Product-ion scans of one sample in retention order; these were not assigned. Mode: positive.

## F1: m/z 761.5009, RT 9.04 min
msms <- data.frame(mass_to_charge = c(759.547, 759.475, 758.573, 758.546, 757.626, 757.581, 729.015, 728.511, 728.009, 727.505, 726.514, 483.262, 265.968, 226.952),
  i = c(0.359, 0.135, 0.199, 0.152, 0.244, 0.268, 0.225, 0.645, 1.000, 0.945, 0.256, 0.131, 0.266, 0.143))

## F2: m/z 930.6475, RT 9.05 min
msms <- data.frame(mass_to_charge = c(930.648, 928.699, 927.680, 926.634, 905.271, 873.656, 745.595, 719.497, 660.464, 385.072, 319.235, 301.216, 226.949, 162.129),
  i = c(1.000, 0.316, 0.660, 0.130, 0.130, 0.162, 0.127, 0.138, 0.138, 0.135, 0.130, 0.130, 0.465, 0.138))

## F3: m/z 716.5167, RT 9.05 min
msms <- data.frame(mass_to_charge = c(716.522, 714.524, 713.993, 713.607, 713.534, 713.491, 712.987, 712.488, 417.224, 397.271, 362.926, 311.931, 301.226, 177.122),
  i = c(0.658, 0.952, 0.524, 0.326, 0.706, 0.989, 1.000, 0.465, 0.438, 0.417, 0.390, 0.310, 0.326, 0.353))

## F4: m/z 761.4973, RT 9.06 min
msms <- data.frame(mass_to_charge = c(759.573, 757.764, 757.585, 742.010, 729.518, 729.010, 728.507, 728.008, 727.508, 726.484, 559.379, 430.924, 265.958, 226.952),
  i = c(0.242, 0.086, 0.067, 0.061, 0.066, 0.145, 0.341, 0.733, 1.000, 0.069, 0.063, 0.064, 0.064, 0.130))

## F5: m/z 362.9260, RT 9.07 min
msms <- data.frame(mass_to_charge = c(361.242, 361.142, 355.930, 346.972, 317.199, 307.331, 260.142, 244.107, 243.108, 226.952, 225.075, 158.961, 113.043, 90.974),
  i = c(0.333, 0.159, 0.167, 0.163, 0.179, 0.167, 0.155, 0.206, 0.210, 0.437, 0.246, 1.000, 0.163, 0.270))

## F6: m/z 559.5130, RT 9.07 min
msms <- data.frame(mass_to_charge = c(559.514, 557.396, 556.680, 385.170, 291.976, 291.182, 279.021, 278.188, 233.112, 216.936, 193.028, 184.885, 178.015, 158.837),
  i = c(1.000, 0.130, 0.100, 0.102, 0.125, 0.115, 0.120, 0.107, 0.194, 0.128, 0.161, 0.105, 0.128, 0.100))

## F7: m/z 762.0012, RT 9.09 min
msms <- data.frame(mass_to_charge = c(759.568, 759.504, 758.579, 757.604, 744.851, 729.514, 729.010, 728.507, 728.008, 727.600, 727.505, 352.902, 304.969, 226.952),
  i = c(0.154, 0.095, 0.100, 0.064, 0.057, 0.142, 0.147, 0.453, 0.945, 0.063, 1.000, 0.064, 0.059, 0.139))

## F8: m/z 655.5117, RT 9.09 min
msms <- data.frame(mass_to_charge = c(655.510, 653.761, 653.569, 653.458, 652.760, 651.516, 607.731, 433.083, 403.308, 361.232, 345.204, 226.954, 203.182, 129.987),
  i = c(1.000, 0.086, 0.104, 0.091, 0.091, 0.104, 0.080, 0.077, 0.092, 0.104, 0.159, 0.089, 0.080, 0.138))

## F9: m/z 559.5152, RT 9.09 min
msms <- data.frame(mass_to_charge = c(559.515, 557.047, 543.333, 489.393, 414.272, 375.884, 326.143, 315.236, 292.201, 264.267, 233.115, 225.143, 158.965, 148.124),
  i = c(1.000, 0.112, 0.094, 0.099, 0.090, 0.116, 0.086, 0.083, 0.081, 0.099, 0.105, 0.103, 0.094, 0.132))

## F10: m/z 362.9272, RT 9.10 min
msms <- data.frame(mass_to_charge = c(361.245, 361.144, 347.187, 332.154, 330.211, 328.979, 317.209, 313.906, 243.102, 226.956, 158.965, 151.014, 90.991, 90.974),
  i = c(0.343, 0.328, 0.314, 0.285, 0.328, 0.409, 0.314, 0.394, 0.511, 0.577, 1.000, 0.299, 0.358, 0.292))

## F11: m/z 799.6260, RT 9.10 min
msms <- data.frame(mass_to_charge = c(799.625, 797.591, 777.538, 728.512, 728.013, 627.912, 543.997, 513.299, 362.927, 294.940, 226.953, 158.964, 129.987, 124.090),
  i = c(1.000, 0.281, 0.161, 0.198, 0.260, 0.171, 0.186, 0.189, 0.179, 0.184, 0.350, 0.228, 0.213, 0.159))

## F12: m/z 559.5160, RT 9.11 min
msms <- data.frame(mass_to_charge = c(559.515, 557.896, 557.419, 557.342, 524.754, 510.786, 392.325, 306.276, 219.280, 218.109, 216.925, 172.978, 129.076, 104.006),
  i = c(1.000, 0.108, 0.126, 0.118, 0.106, 0.096, 0.096, 0.113, 0.091, 0.094, 0.099, 0.101, 0.128, 0.106))

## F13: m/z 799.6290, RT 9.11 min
msms <- data.frame(mass_to_charge = c(799.623, 797.618, 797.567, 785.538, 728.013, 517.351, 503.297, 401.266, 391.223, 362.929, 226.955, 213.108, 184.891, 158.963),
  i = c(1.000, 0.189, 0.326, 0.134, 0.250, 0.166, 0.134, 0.111, 0.122, 0.130, 0.382, 0.120, 0.118, 0.254))

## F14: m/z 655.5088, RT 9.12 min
msms <- data.frame(mass_to_charge = c(655.505, 653.564, 653.433, 633.085, 574.395, 443.342, 374.226, 345.204, 297.730, 285.277, 265.968, 239.992, 225.109, 158.965),
  i = c(1.000, 0.134, 0.165, 0.117, 0.123, 0.160, 0.123, 0.175, 0.115, 0.117, 0.221, 0.125, 0.160, 0.160))

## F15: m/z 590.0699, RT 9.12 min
msms <- data.frame(mass_to_charge = c(588.525, 588.479, 588.406, 587.550, 587.466, 587.427, 559.405, 525.534, 521.417, 486.372, 365.120, 277.180, 261.149, 251.116),
  i = c(0.688, 0.552, 0.368, 0.784, 0.728, 0.832, 0.496, 0.368, 0.592, 0.408, 0.408, 0.392, 1.000, 0.416))

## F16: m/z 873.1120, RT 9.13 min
msms <- data.frame(mass_to_charge = c(873.110, 871.593, 870.665, 869.657, 869.625, 869.617, 560.533, 469.929, 430.916, 365.138, 363.936, 362.926, 265.968, 226.953),
  i = c(1.000, 0.175, 0.147, 0.228, 0.135, 0.273, 0.217, 0.301, 0.193, 0.242, 0.200, 0.177, 0.203, 0.336))

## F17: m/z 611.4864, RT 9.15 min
msms <- data.frame(mass_to_charge = c(611.486, 609.940, 609.491, 608.428, 590.065, 589.756, 574.325, 547.453, 327.189, 226.951, 201.022, 199.138, 155.110, 52.972),
  i = c(1.000, 0.142, 0.156, 0.169, 0.145, 0.178, 0.142, 0.205, 0.309, 0.183, 0.134, 0.150, 0.137, 0.142))

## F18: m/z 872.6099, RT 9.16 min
msms <- data.frame(mass_to_charge = c(872.614, 870.669, 869.653, 869.593, 869.061, 566.887, 498.910, 430.911, 401.936, 362.924, 265.964, 226.949, 191.033, 158.962),
  i = c(1.000, 0.142, 0.213, 0.146, 0.165, 0.146, 0.181, 0.217, 0.334, 0.172, 0.327, 0.371, 0.146, 0.215))

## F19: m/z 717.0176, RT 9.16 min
msms <- data.frame(mass_to_charge = c(715.514, 715.021, 714.617, 714.537, 713.536, 650.571, 514.993, 403.243, 397.280, 307.991, 265.965, 226.951, 214.158, 173.155),
  i = c(0.609, 0.314, 0.330, 0.851, 0.784, 0.330, 0.314, 0.314, 0.613, 0.449, 0.361, 1.000, 0.387, 0.423))

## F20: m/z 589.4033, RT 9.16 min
msms <- data.frame(mass_to_charge = c(589.403, 587.544, 587.463, 587.421, 586.936, 585.251, 558.400, 521.417, 436.301, 351.014, 265.958, 263.173, 232.941, 226.952),
  i = c(1.000, 0.266, 0.266, 0.119, 0.139, 0.116, 0.123, 0.152, 0.108, 0.114, 0.112, 0.101, 0.099, 0.101))

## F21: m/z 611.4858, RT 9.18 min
msms <- data.frame(mass_to_charge = c(611.484, 609.460, 609.378, 608.500, 589.724, 589.390, 329.207, 327.199, 312.369, 307.046, 283.263, 256.142, 214.122, 137.133),
  i = c(1.000, 0.108, 0.111, 0.091, 0.092, 0.196, 0.089, 0.140, 0.102, 0.094, 0.091, 0.091, 0.089, 0.092))

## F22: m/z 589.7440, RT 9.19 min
msms <- data.frame(mass_to_charge = c(589.739, 587.426, 587.134, 586.450, 521.421, 437.211, 304.191, 275.172, 252.976, 226.960, 200.952, 177.114, 163.076, 149.014),
  i = c(1.000, 0.088, 0.081, 0.127, 0.116, 0.081, 0.079, 0.084, 0.084, 0.076, 0.088, 0.083, 0.076, 0.081))

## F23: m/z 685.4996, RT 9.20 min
msms <- data.frame(mass_to_charge = c(685.501, 683.519, 682.533, 681.527, 667.137, 403.238, 402.235, 401.232, 377.232, 325.039, 226.955, 158.961, 129.982, 107.968),
  i = c(0.143, 0.056, 0.143, 0.076, 0.078, 0.066, 0.128, 1.000, 0.088, 0.054, 0.061, 0.067, 0.077, 0.055))

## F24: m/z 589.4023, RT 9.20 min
msms <- data.frame(mass_to_charge = c(589.409, 587.549, 587.480, 587.383, 586.405, 551.888, 362.932, 347.213, 347.113, 345.027, 331.229, 309.312, 250.141, 211.144),
  i = c(1.000, 0.185, 0.161, 0.107, 0.136, 0.127, 0.098, 0.100, 0.100, 0.109, 0.109, 0.098, 0.098, 0.098))

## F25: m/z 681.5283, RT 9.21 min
msms <- data.frame(mass_to_charge = c(681.522, 679.551, 678.563, 678.479, 655.004, 632.457, 628.806, 402.228, 401.231, 341.189, 309.183, 270.972, 158.963, 135.001),
  i = c(0.789, 0.183, 0.107, 0.104, 0.111, 0.115, 0.117, 0.124, 1.000, 0.102, 0.109, 0.115, 0.134, 0.175))

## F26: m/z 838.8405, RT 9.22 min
msms <- data.frame(mass_to_charge = c(837.052, 836.605, 770.848, 702.875, 637.909, 634.875, 566.886, 499.898, 498.899, 430.912, 362.928, 304.984, 265.963, 226.950),
  i = c(0.188, 0.205, 0.228, 0.303, 0.176, 0.182, 0.182, 0.176, 0.269, 1.000, 0.589, 0.208, 0.407, 0.731))

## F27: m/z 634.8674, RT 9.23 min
msms <- data.frame(mass_to_charge = c(632.986, 632.493, 631.932, 631.487, 631.469, 589.743, 498.896, 430.918, 362.926, 304.973, 294.939, 226.950, 174.935, 158.965),
  i = c(0.090, 0.242, 0.195, 0.214, 0.160, 0.096, 0.096, 0.248, 0.312, 0.091, 0.104, 1.000, 0.088, 0.335))

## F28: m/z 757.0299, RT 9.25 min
msms <- data.frame(mass_to_charge = c(757.032, 755.524, 755.008, 753.579, 753.565, 728.006, 727.496, 720.635, 706.130, 430.912, 365.135, 362.920, 226.953, 191.110),
  i = c(1.000, 0.725, 0.256, 0.216, 0.306, 0.353, 0.394, 0.209, 0.194, 0.212, 0.238, 0.259, 0.409, 0.187))

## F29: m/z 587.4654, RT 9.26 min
msms <- data.frame(mass_to_charge = c(587.458, 585.513, 574.415, 555.846, 521.417, 459.271, 448.729, 366.136, 348.248, 321.196, 275.155, 261.144, 216.934, 158.964),
  i = c(1.000, 0.166, 0.197, 0.166, 0.475, 0.180, 0.194, 0.211, 0.183, 0.204, 0.172, 0.320, 0.197, 0.194))

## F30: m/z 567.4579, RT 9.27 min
msms <- data.frame(mass_to_charge = c(567.460, 565.475, 301.210, 241.971, 227.963, 227.024, 226.951, 192.159, 158.963, 152.980, 121.104, 107.081, 99.077, 90.976),
  i = c(1.000, 0.133, 0.142, 0.156, 0.136, 0.121, 0.598, 0.121, 0.214, 0.124, 0.136, 0.130, 0.159, 0.124))

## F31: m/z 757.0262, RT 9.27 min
msms <- data.frame(mass_to_charge = c(757.028, 755.519, 754.621, 754.505, 754.488, 753.571, 752.224, 731.507, 727.506, 651.938, 620.926, 362.925, 226.953, 146.984),
  i = c(1.000, 0.475, 0.189, 0.082, 0.109, 0.095, 0.072, 0.072, 0.132, 0.082, 0.072, 0.078, 0.251, 0.076))

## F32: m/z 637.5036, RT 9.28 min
msms <- data.frame(mass_to_charge = c(637.495, 635.508, 634.475, 524.841, 357.204, 315.187, 313.301, 301.154, 283.260, 231.006, 227.960, 226.951, 158.968, 129.983),
  i = c(1.000, 0.192, 0.120, 0.089, 0.094, 0.096, 0.092, 0.092, 0.165, 0.096, 0.103, 0.330, 0.250, 0.092))

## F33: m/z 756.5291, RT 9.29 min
msms <- data.frame(mass_to_charge = c(756.531, 754.997, 754.525, 754.031, 753.559, 743.886, 743.008, 727.731, 727.516, 712.393, 432.302, 265.965, 226.953, 158.964),
  i = c(1.000, 0.078, 0.047, 0.039, 0.100, 0.035, 0.033, 0.032, 0.056, 0.036, 0.032, 0.071, 0.036, 0.043))

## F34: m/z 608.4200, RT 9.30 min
msms <- data.frame(mass_to_charge = c(608.420, 606.475, 605.482, 589.736, 389.216, 366.131, 312.320, 273.176, 265.957, 263.137, 254.271, 197.972, 158.960, 146.914),
  i = c(1.000, 0.144, 0.155, 0.185, 0.131, 0.123, 0.117, 0.202, 0.117, 0.120, 0.120, 0.120, 0.166, 0.131))

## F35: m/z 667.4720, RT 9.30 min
msms <- data.frame(mass_to_charge = c(667.469, 665.478, 662.060, 631.446, 630.958, 558.498, 430.920, 377.926, 367.172, 365.142, 283.267, 259.088, 226.952, 160.967),
  i = c(1.000, 0.299, 0.184, 0.177, 0.146, 0.212, 0.182, 0.166, 0.141, 0.141, 0.215, 0.143, 0.307, 0.148))

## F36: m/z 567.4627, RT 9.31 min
msms <- data.frame(mass_to_charge = c(567.460, 565.911, 565.425, 564.448, 532.358, 499.388, 431.922, 430.918, 362.925, 361.062, 228.098, 226.951, 184.945, 158.964),
  i = c(0.323, 0.129, 0.133, 0.105, 0.080, 0.074, 0.128, 0.081, 0.298, 0.074, 0.089, 1.000, 0.073, 0.423))

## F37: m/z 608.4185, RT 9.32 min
msms <- data.frame(mass_to_charge = c(608.417, 606.424, 605.478, 605.446, 589.740, 589.384, 329.207, 270.995, 265.970, 243.942, 226.951, 222.997, 158.965, 129.986),
  i = c(1.000, 0.117, 0.193, 0.279, 0.137, 0.100, 0.098, 0.121, 0.109, 0.104, 0.139, 0.096, 0.160, 0.123))

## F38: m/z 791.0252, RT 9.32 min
msms <- data.frame(mass_to_charge = c(788.583, 788.061, 787.564, 757.538, 757.037, 756.530, 755.517, 558.484, 469.922, 430.914, 401.936, 362.928, 265.959, 226.955),
  i = c(0.329, 0.192, 0.215, 0.338, 0.884, 1.000, 0.125, 0.130, 0.222, 0.123, 0.137, 0.174, 0.123, 0.350))

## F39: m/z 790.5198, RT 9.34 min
msms <- data.frame(mass_to_charge = c(788.552, 787.559, 786.550, 758.053, 758.022, 757.526, 757.034, 756.527, 453.154, 430.909, 379.912, 294.947, 265.961, 226.955),
  i = c(0.127, 0.109, 0.099, 0.115, 0.190, 0.318, 1.000, 0.737, 0.088, 0.109, 0.102, 0.082, 0.110, 0.138))

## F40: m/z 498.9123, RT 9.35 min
msms <- data.frame(mass_to_charge = c(497.310, 495.558, 365.102, 315.053, 294.938, 259.171, 226.950, 209.115, 163.032, 158.965, 129.986, 79.909, 46.970, 46.906),
  i = c(0.124, 0.090, 0.102, 0.094, 0.096, 0.111, 1.000, 0.100, 0.092, 0.631, 0.139, 0.096, 0.100, 0.094))

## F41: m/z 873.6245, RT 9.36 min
msms <- data.frame(mass_to_charge = c(873.616, 872.045, 871.665, 871.620, 870.684, 605.893, 579.996, 537.916, 430.916, 365.133, 362.928, 265.969, 226.950, 158.964),
  i = c(1.000, 0.071, 0.160, 0.085, 0.061, 0.088, 0.061, 0.073, 0.100, 0.063, 0.136, 0.138, 0.269, 0.117))

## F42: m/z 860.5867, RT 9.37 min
msms <- data.frame(mass_to_charge = c(858.690, 858.655, 857.655, 857.601, 814.602, 794.607, 793.600, 792.703, 792.594, 758.856, 430.909, 362.929, 265.964, 226.957),
  i = c(0.120, 0.228, 0.315, 0.146, 0.105, 0.196, 0.466, 0.108, 1.000, 0.101, 0.171, 0.120, 0.198, 0.122))

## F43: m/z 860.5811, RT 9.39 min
msms <- data.frame(mass_to_charge = c(858.724, 858.656, 857.655, 816.737, 794.613, 793.602, 793.059, 792.711, 792.594, 472.807, 347.219, 311.203, 226.952, 158.966),
  i = c(0.214, 0.231, 0.780, 0.140, 0.184, 0.522, 0.130, 0.125, 1.000, 0.123, 0.130, 0.132, 0.145, 0.272))

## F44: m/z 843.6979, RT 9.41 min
msms <- data.frame(mass_to_charge = c(841.658, 840.671, 839.676, 757.534, 757.040, 664.612, 586.375, 451.354, 434.348, 433.406, 433.346, 265.964, 226.954, 158.964),
  i = c(0.146, 0.251, 0.129, 0.132, 0.136, 0.121, 0.112, 0.178, 0.384, 0.149, 1.000, 0.152, 0.196, 0.218))

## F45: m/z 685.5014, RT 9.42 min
msms <- data.frame(mass_to_charge = c(683.540, 683.501, 667.462, 666.794, 403.240, 402.232, 401.229, 377.223, 363.318, 361.236, 333.188, 324.297, 226.947, 158.964),
  i = c(0.246, 0.166, 0.265, 0.182, 0.238, 0.201, 1.000, 0.201, 0.166, 0.177, 0.283, 0.171, 0.380, 0.222))

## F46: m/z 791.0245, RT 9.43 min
msms <- data.frame(mass_to_charge = c(789.517, 789.097, 788.611, 788.587, 787.570, 759.035, 758.026, 757.531, 757.028, 756.530, 430.912, 362.919, 226.954, 158.962),
  i = c(0.053, 0.049, 0.053, 0.076, 0.060, 0.061, 0.104, 0.384, 0.589, 1.000, 0.054, 0.061, 0.095, 0.061))

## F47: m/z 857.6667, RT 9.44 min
msms <- data.frame(mass_to_charge = c(857.665, 855.661, 855.613, 803.537, 792.595, 730.625, 583.864, 566.885, 430.922, 401.936, 378.054, 265.962, 226.954, 61.998),
  i = c(1.000, 0.160, 0.198, 0.152, 0.487, 0.158, 0.217, 0.166, 0.275, 0.187, 0.158, 0.206, 0.524, 0.160))

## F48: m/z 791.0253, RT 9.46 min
msms <- data.frame(mass_to_charge = c(788.574, 788.027, 787.569, 787.534, 758.024, 757.529, 757.030, 756.527, 719.515, 430.903, 243.943, 235.165, 226.953, 158.965),
  i = c(0.078, 0.077, 0.103, 0.074, 0.179, 0.599, 0.851, 1.000, 0.063, 0.074, 0.116, 0.067, 0.175, 0.089))

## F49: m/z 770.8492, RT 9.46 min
msms <- data.frame(mass_to_charge = c(768.600, 768.141, 767.641, 745.558, 744.511, 566.886, 498.902, 431.920, 430.915, 362.926, 265.963, 262.259, 226.953, 158.961),
  i = c(0.090, 0.092, 0.099, 0.085, 0.106, 0.087, 0.118, 0.082, 0.329, 0.297, 0.094, 0.111, 1.000, 0.110))

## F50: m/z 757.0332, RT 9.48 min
msms <- data.frame(mass_to_charge = c(757.030, 754.612, 753.585, 753.514, 498.893, 430.906, 420.891, 401.936, 362.925, 320.217, 265.961, 226.950, 191.072, 158.968),
  i = c(1.000, 0.013, 0.018, 0.012, 0.013, 0.016, 0.012, 0.013, 0.015, 0.012, 0.017, 0.034, 0.013, 0.021))

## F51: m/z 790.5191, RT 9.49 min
msms <- data.frame(mass_to_charge = c(787.565, 758.046, 757.529, 757.335, 757.031, 756.529, 721.575, 601.380, 600.211, 430.913, 364.919, 362.924, 243.942, 226.954),
  i = c(0.077, 0.292, 0.556, 0.085, 0.825, 1.000, 0.077, 0.070, 0.070, 0.094, 0.089, 0.166, 0.071, 0.174))

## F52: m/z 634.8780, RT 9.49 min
msms <- data.frame(mass_to_charge = c(632.756, 632.454, 631.557, 631.523, 622.406, 560.902, 430.916, 365.134, 362.924, 227.953, 226.953, 158.964, 142.027, 123.079),
  i = c(0.068, 0.077, 0.081, 0.089, 0.065, 0.077, 0.200, 0.065, 0.254, 0.074, 1.000, 0.356, 0.075, 0.068))

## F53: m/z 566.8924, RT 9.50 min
msms <- data.frame(mass_to_charge = c(563.396, 532.380, 531.367, 441.032, 331.361, 310.309, 295.990, 282.286, 264.189, 249.166, 226.951, 158.961, 153.199, 90.979),
  i = c(0.131, 0.159, 0.148, 0.145, 0.126, 0.156, 0.170, 0.134, 0.131, 0.151, 1.000, 0.422, 0.173, 0.195))

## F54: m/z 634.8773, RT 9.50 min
msms <- data.frame(mass_to_charge = c(631.937, 631.433, 509.340, 362.932, 336.262, 322.355, 294.936, 267.985, 265.980, 227.960, 226.950, 209.975, 158.966, 90.977),
  i = c(0.091, 0.111, 0.144, 0.142, 0.091, 0.091, 0.095, 0.093, 0.123, 0.103, 1.000, 0.097, 0.443, 0.101))

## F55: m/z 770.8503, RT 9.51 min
msms <- data.frame(mass_to_charge = c(768.527, 736.487, 572.533, 566.889, 498.899, 430.914, 363.929, 362.927, 294.937, 265.966, 262.249, 227.955, 226.952, 158.964),
  i = c(0.072, 0.069, 0.095, 0.090, 0.182, 0.353, 0.059, 0.353, 0.116, 0.063, 0.133, 0.090, 1.000, 0.155))

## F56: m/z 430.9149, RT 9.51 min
msms <- data.frame(mass_to_charge = c(429.321, 429.246, 366.149, 365.180, 365.128, 362.935, 317.128, 313.836, 287.158, 255.096, 227.957, 226.952, 226.850, 158.964),
  i = c(0.180, 0.112, 0.094, 0.077, 0.171, 0.075, 0.084, 0.095, 0.077, 0.083, 0.189, 1.000, 0.127, 0.671))

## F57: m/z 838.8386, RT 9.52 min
msms <- data.frame(mass_to_charge = c(756.555, 431.903, 430.908, 362.923, 294.939, 292.119, 289.211, 226.950, 219.097, 184.891, 167.828, 158.964, 129.988, 96.941),
  i = c(0.106, 0.086, 0.195, 0.322, 0.095, 0.082, 0.083, 1.000, 0.083, 0.112, 0.083, 0.537, 0.086, 0.092))

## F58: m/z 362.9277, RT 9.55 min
msms <- data.frame(mass_to_charge = c(361.380, 361.286, 361.244, 360.224, 268.307, 226.954, 184.885, 180.970, 161.015, 159.975, 158.962, 107.970, 90.978, 70.915),
  i = c(0.095, 0.091, 0.093, 0.112, 0.085, 0.413, 0.081, 0.093, 0.095, 0.110, 1.000, 0.087, 0.100, 0.089))

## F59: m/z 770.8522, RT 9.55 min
msms <- data.frame(mass_to_charge = c(768.550, 749.658, 644.475, 523.849, 430.924, 396.936, 362.931, 310.309, 294.933, 257.864, 229.015, 228.956, 226.953, 158.964),
  i = c(0.056, 0.054, 0.053, 0.054, 0.083, 0.056, 0.121, 0.053, 0.102, 0.061, 0.058, 0.065, 1.000, 0.465))

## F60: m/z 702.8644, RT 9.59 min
msms <- data.frame(mass_to_charge = c(431.917, 430.914, 401.240, 366.897, 365.133, 362.925, 294.936, 227.957, 226.951, 181.191, 159.968, 158.964, 118.899, 90.977),
  i = c(0.042, 0.093, 0.050, 0.039, 0.048, 0.133, 0.077, 0.077, 1.000, 0.039, 0.036, 0.614, 0.037, 0.131))

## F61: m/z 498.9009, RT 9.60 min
msms <- data.frame(mass_to_charge = c(362.924, 298.918, 230.963, 230.940, 228.272, 227.957, 226.950, 167.002, 163.121, 161.101, 158.965, 129.988, 118.973, 90.976),
  i = c(0.151, 0.082, 0.094, 0.088, 0.096, 0.141, 1.000, 0.094, 0.090, 0.072, 0.359, 0.084, 0.084, 0.084))

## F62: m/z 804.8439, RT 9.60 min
msms <- data.frame(mass_to_charge = c(802.553, 801.580, 743.354, 702.861, 634.881, 566.890, 498.901, 430.912, 401.942, 362.926, 227.951, 226.952, 158.962, 129.989),
  i = c(0.120, 0.077, 0.086, 0.076, 0.110, 0.140, 0.105, 0.503, 0.117, 0.312, 0.104, 1.000, 0.134, 0.077))

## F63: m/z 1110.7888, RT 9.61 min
msms <- data.frame(mass_to_charge = c(1042.797, 974.813, 906.834, 838.838, 770.851, 702.858, 634.876, 566.889, 498.890, 431.912, 430.912, 362.924, 226.951, 158.963),
  i = c(0.241, 0.478, 0.260, 0.473, 0.350, 0.910, 0.745, 0.436, 0.536, 0.223, 0.972, 0.784, 1.000, 0.427))

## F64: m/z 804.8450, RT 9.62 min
msms <- data.frame(mass_to_charge = c(770.847, 703.858, 702.857, 634.879, 566.884, 498.901, 430.912, 362.928, 295.941, 294.941, 265.964, 227.955, 226.952, 158.963),
  i = c(0.082, 0.058, 0.118, 0.099, 0.112, 0.091, 0.524, 0.436, 0.061, 0.101, 0.071, 0.059, 1.000, 0.383))

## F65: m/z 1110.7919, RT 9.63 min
msms <- data.frame(mass_to_charge = c(1042.801, 974.818, 906.819, 838.838, 838.820, 770.856, 702.860, 634.873, 566.891, 498.901, 430.915, 362.927, 226.952, 158.963),
  i = c(0.301, 0.280, 0.346, 0.202, 0.527, 0.321, 0.535, 0.486, 0.813, 0.418, 0.979, 0.559, 1.000, 0.304))

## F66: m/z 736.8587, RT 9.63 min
msms <- data.frame(mass_to_charge = c(702.863, 689.916, 634.871, 566.888, 498.905, 431.905, 430.913, 364.926, 362.926, 294.941, 265.964, 226.951, 158.963, 108.071),
  i = c(0.094, 0.041, 0.176, 0.120, 0.136, 0.056, 0.561, 0.049, 0.353, 0.158, 0.084, 1.000, 0.189, 0.039))

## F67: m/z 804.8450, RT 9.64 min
msms <- data.frame(mass_to_charge = c(770.831, 702.859, 634.871, 567.891, 566.886, 498.902, 431.911, 430.912, 362.928, 294.935, 227.955, 226.951, 158.964, 90.980),
  i = c(0.066, 0.078, 0.074, 0.065, 0.125, 0.187, 0.060, 0.424, 0.360, 0.087, 0.059, 1.000, 0.232, 0.063))

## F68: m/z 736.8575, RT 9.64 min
msms <- data.frame(mass_to_charge = c(702.863, 635.865, 634.875, 566.885, 498.903, 431.917, 430.911, 422.876, 363.921, 362.925, 294.941, 227.955, 226.951, 158.964),
  i = c(0.067, 0.070, 0.098, 0.170, 0.177, 0.127, 0.508, 0.054, 0.062, 0.419, 0.097, 0.086, 1.000, 0.220))

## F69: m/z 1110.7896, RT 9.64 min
msms <- data.frame(mass_to_charge = c(1042.790, 974.809, 906.824, 838.835, 770.848, 702.864, 634.875, 566.887, 498.898, 430.912, 362.925, 294.942, 227.954, 226.951),
  i = c(0.132, 0.163, 0.149, 0.180, 0.307, 0.354, 0.235, 0.340, 0.184, 0.629, 0.505, 0.137, 0.138, 1.000))

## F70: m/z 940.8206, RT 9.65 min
msms <- data.frame(mass_to_charge = c(906.813, 879.341, 838.840, 770.850, 702.861, 634.884, 566.889, 498.968, 498.901, 430.917, 362.924, 294.941, 226.953, 158.963),
  i = c(0.105, 0.072, 0.144, 0.086, 0.130, 0.259, 0.190, 0.078, 0.234, 0.265, 0.349, 0.101, 1.000, 0.342))

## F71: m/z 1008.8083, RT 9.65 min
msms <- data.frame(mass_to_charge = c(974.820, 906.823, 838.832, 770.847, 702.869, 634.874, 566.895, 498.899, 431.931, 430.918, 362.924, 294.944, 226.951, 158.965),
  i = c(0.135, 0.203, 0.189, 0.297, 0.240, 0.157, 0.337, 0.165, 0.131, 0.339, 0.375, 0.136, 1.000, 0.242))

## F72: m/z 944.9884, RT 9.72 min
msms <- data.frame(mass_to_charge = c(944.996, 819.552, 815.964, 785.644, 683.808, 645.207, 627.634, 626.190, 521.385, 456.828, 295.016, 226.950, 220.937, 178.033),
  i = c(1.000, 0.491, 0.482, 0.400, 0.409, 0.509, 0.591, 0.482, 0.427, 0.400, 0.400, 0.500, 0.382, 0.382))

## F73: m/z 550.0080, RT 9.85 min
msms <- data.frame(mass_to_charge = c(527.984, 526.993, 517.995, 510.512, 509.477, 508.979, 498.479, 472.507, 470.991, 337.112, 302.819, 184.955, 166.943, 115.961),
  i = c(0.838, 0.667, 0.707, 0.586, 0.576, 0.939, 0.565, 0.636, 0.576, 0.737, 0.565, 0.636, 1.000, 0.626))

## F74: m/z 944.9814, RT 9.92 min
msms <- data.frame(mass_to_charge = c(923.029, 872.286, 867.676, 842.607, 803.530, 773.450, 747.007, 652.033, 576.995, 369.212, 347.023, 207.146, 160.123, 112.924),
  i = c(1.000, 0.600, 0.760, 0.680, 0.680, 0.600, 0.747, 0.680, 0.667, 0.640, 0.747, 0.640, 0.640, 0.680))

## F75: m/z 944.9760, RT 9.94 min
msms <- data.frame(mass_to_charge = c(944.988, 943.395, 921.993, 902.145, 845.779, 812.280, 791.831, 756.636, 730.554, 623.887, 611.182, 464.282, 462.352, 181.073),
  i = c(1.000, 0.208, 0.175, 0.184, 0.196, 0.188, 0.261, 0.175, 0.204, 0.188, 0.204, 0.237, 0.220, 0.192))

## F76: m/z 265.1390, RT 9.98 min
msms <- data.frame(mass_to_charge = c(263.131, 250.153, 249.144, 238.952, 235.067, 222.875, 209.892, 202.015, 183.916, 174.123, 165.082, 139.965, 138.962, 97.936),
  i = c(0.542, 0.583, 1.000, 0.625, 0.510, 0.542, 0.625, 0.635, 0.542, 0.469, 0.521, 0.615, 0.479, 0.625))

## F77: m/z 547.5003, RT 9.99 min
msms <- data.frame(mass_to_charge = c(527.991, 527.499, 526.990, 515.398, 497.467, 485.507, 470.984, 452.984, 452.777, 431.776, 404.487, 391.377, 355.199, 115.959),
  i = c(0.271, 0.407, 0.517, 0.254, 0.233, 0.246, 0.339, 0.288, 0.280, 0.246, 0.237, 0.246, 0.259, 1.000))

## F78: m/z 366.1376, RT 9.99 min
msms <- data.frame(mass_to_charge = c(364.182, 353.761, 343.152, 328.377, 309.178, 296.835, 293.913, 289.065, 283.128, 264.978, 244.088, 210.212, 208.948, 183.986),
  i = c(0.743, 1.000, 0.697, 0.849, 0.909, 0.757, 0.712, 0.849, 0.667, 0.682, 0.712, 0.727, 0.788, 0.818))

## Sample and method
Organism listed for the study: Homo sapiens
Acquired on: maXis
Study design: Swab samples were collected from a laptop surface and analysed by LC-MS/MS to profile surface chemistry.
Preparation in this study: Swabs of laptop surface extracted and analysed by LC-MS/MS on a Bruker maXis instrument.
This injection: material: laptop surface swab; setting: laptop surface
Title: laptop v3
Tags: Laptop
